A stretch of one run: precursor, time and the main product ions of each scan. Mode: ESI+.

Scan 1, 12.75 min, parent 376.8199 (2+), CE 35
726.416 = 24.9, 386.817 = 24.0, 309.537 = 22.3
296.862 = 100.0, 278.851 = 30.9, 258.152 = 25.3
216.906 = 29.4, 198.895 = 36.5, 173.460 = 64.4
164.716 = 19.8, 153.223 = 18.8, 142.938 = 20.0
131.558 = 19.0, 123.738 = 18.0

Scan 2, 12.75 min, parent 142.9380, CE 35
97.075 = 100.0, 58.028 = 68.8, 52.927 = 66.7
52.926 = 77.6

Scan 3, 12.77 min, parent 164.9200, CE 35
164.920 = 100.0, 113.900 = 42.2, 108.662 = 39.2
103.954 = 44.2, 89.803 = 45.3, 73.743 = 41.0
73.732 = 37.6, 66.647 = 40.8, 51.102 = 39.8

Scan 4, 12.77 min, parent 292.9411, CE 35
284.584 = 20.1, 192.110 = 20.8, 173.462 = 100.0
126.391 = 18.3, 110.579 = 20.4, 90.339 = 18.2
84.652 = 15.8, 80.205 = 17.0, 67.607 = 17.8
64.712 = 17.3, 61.294 = 17.6, 59.149 = 16.5
58.762 = 15.6

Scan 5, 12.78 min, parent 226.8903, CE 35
223.899 = 27.6, 220.243 = 27.2, 195.963 = 24.9
166.974 = 27.5, 155.056 = 27.4, 125.902 = 21.8
100.112 = 100.0

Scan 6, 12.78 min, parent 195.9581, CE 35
171.214 = 100.0, 148.032 = 90.6, 119.030 = 85.6
92.082 = 83.7, 70.961 = 77.2, 51.961 = 85.9

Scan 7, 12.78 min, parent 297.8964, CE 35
212.217 = 93.5, 204.099 = 99.7, 173.189 = 95.2
87.044 = 100.0

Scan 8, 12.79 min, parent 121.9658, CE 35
93.057 = 100.0, 92.055 = 47.4, 80.967 = 44.3
65.981 = 41.9, 55.911 = 40.9

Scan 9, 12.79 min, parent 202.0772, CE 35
202.077 = 100.0, 150.891 = 3.2, 135.889 = 3.4
98.014 = 2.9, 68.052 = 3.4, 53.057 = 3.2

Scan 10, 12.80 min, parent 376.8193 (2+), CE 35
691.930 = 17.3, 513.975 = 17.7, 379.662 = 21.5
374.537 = 17.6, 342.118 = 18.4, 301.390 = 16.5
296.862 = 59.8, 236.990 = 18.0, 211.977 = 16.8
198.896 = 29.8, 195.730 = 17.8, 173.464 = 100.0
173.454 = 35.5, 142.938 = 20.5

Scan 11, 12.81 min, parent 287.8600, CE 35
279.430 = 44.1, 245.604 = 46.0, 229.250 = 40.8
209.718 = 46.9, 208.713 = 38.2, 173.459 = 100.0
161.739 = 44.8, 147.386 = 39.3, 147.377 = 44.6
147.367 = 64.4, 147.357 = 89.3, 147.348 = 52.7
147.337 = 50.6, 61.755 = 44.6

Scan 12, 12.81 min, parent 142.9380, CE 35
118.967 = 100.0, 67.819 = 54.7, 59.715 = 67.4
54.980 = 58.0

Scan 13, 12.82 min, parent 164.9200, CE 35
164.919 = 100.0, 139.911 = 56.8, 125.100 = 56.1
119.102 = 63.2, 77.979 = 61.0, 53.953 = 56.1

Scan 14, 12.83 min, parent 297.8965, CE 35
277.272 = 53.1, 199.784 = 55.2, 187.165 = 48.9
155.192 = 52.7, 87.044 = 100.0

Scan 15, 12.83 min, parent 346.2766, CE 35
330.737 = 14.1, 304.229 = 82.4, 300.833 = 21.9
228.807 = 15.0, 169.140 = 13.0, 160.816 = 12.3
145.966 = 12.6, 130.077 = 15.2, 117.072 = 38.5
93.036 = 100.0, 88.881 = 13.4, 75.026 = 46.8

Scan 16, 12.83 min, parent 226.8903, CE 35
100.112 = 100.0, 90.977 = 56.6, 83.085 = 57.6
54.931 = 41.0

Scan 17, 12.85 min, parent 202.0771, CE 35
202.077 = 100.0, 200.439 = 3.1, 173.463 = 8.7
131.619 = 3.1, 96.370 = 3.4, 85.863 = 3.1
69.024 = 3.4, 61.542 = 3.4, 54.838 = 3.0
53.142 = 3.0

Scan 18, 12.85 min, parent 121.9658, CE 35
93.057 = 96.2, 81.919 = 52.7, 80.049 = 100.0
62.929 = 59.2, 60.077 = 61.3

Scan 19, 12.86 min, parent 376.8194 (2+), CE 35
480.101 = 30.0, 443.234 = 24.8, 423.734 = 23.6
360.312 = 27.2, 296.862 = 77.9, 278.850 = 30.8
263.324 = 24.6, 198.967 = 20.1, 173.467 = 48.4
173.457 = 100.0, 166.576 = 22.3, 139.214 = 17.5
121.063 = 17.2, 110.459 = 17.7

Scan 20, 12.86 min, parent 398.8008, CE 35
389.212 = 81.2, 318.843 = 91.4, 300.834 = 100.0
271.276 = 87.7, 229.749 = 77.4, 149.031 = 78.6
67.084 = 89.4

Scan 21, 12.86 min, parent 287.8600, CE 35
282.194 = 85.1, 127.029 = 94.6, 68.932 = 83.3
62.921 = 100.0

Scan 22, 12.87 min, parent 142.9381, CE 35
106.867 = 85.2, 103.964 = 92.7, 68.049 = 98.2
51.021 = 100.0

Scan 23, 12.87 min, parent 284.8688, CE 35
240.151 = 68.7, 164.920 = 100.0, 100.863 = 57.9
98.066 = 53.4, 81.957 = 57.0, 58.015 = 60.5
57.934 = 53.0

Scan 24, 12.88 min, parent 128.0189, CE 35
128.019 = 50.5, 118.034 = 71.4, 114.153 = 28.8
105.003 = 100.0, 100.024 = 72.2, 95.919 = 31.1
86.992 = 41.0, 75.960 = 33.7, 51.902 = 34.3

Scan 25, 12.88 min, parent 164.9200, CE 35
107.937 = 90.0, 74.095 = 98.5, 53.965 = 100.0
50.070 = 85.2

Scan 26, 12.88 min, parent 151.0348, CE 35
148.027 = 19.4, 143.048 = 4.6, 130.016 = 100.0
125.037 = 11.4, 125.011 = 21.5, 120.032 = 33.4
112.006 = 9.4, 107.000 = 96.8, 106.004 = 4.3
102.021 = 68.2, 88.990 = 35.5, 84.011 = 9.1
70.979 = 11.8

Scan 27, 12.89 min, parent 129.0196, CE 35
119.030 = 100.0, 93.485 = 49.2, 88.664 = 49.0
86.222 = 48.0, 68.340 = 54.1, 66.644 = 48.8
60.820 = 51.2

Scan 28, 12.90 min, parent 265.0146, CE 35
241.999 = 11.1, 218.983 = 100.0, 200.972 = 39.2
190.988 = 30.8, 172.977 = 11.5, 162.993 = 21.9
144.983 = 7.3, 134.998 = 14.7, 116.988 = 5.7

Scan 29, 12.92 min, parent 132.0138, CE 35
112.474 = 27.4, 100.570 = 28.7, 100.559 = 26.9
86.096 = 100.0, 66.753 = 24.7, 64.821 = 24.5
63.341 = 24.3, 59.658 = 29.9, 51.355 = 26.7

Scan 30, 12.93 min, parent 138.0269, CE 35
120.044 = 20.7, 115.011 = 100.0, 99.050 = 15.4
65.011 = 57.8

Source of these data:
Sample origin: Homo sapiens
MS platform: Obitrap ID-X Tribrid
Sample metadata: decomposition stage: Skeletonised; method: HILIC, positive ESI, metabolomics; clinical group: deceased body donor; time: 219 days post-mortem; material: tibial bone
Dataset: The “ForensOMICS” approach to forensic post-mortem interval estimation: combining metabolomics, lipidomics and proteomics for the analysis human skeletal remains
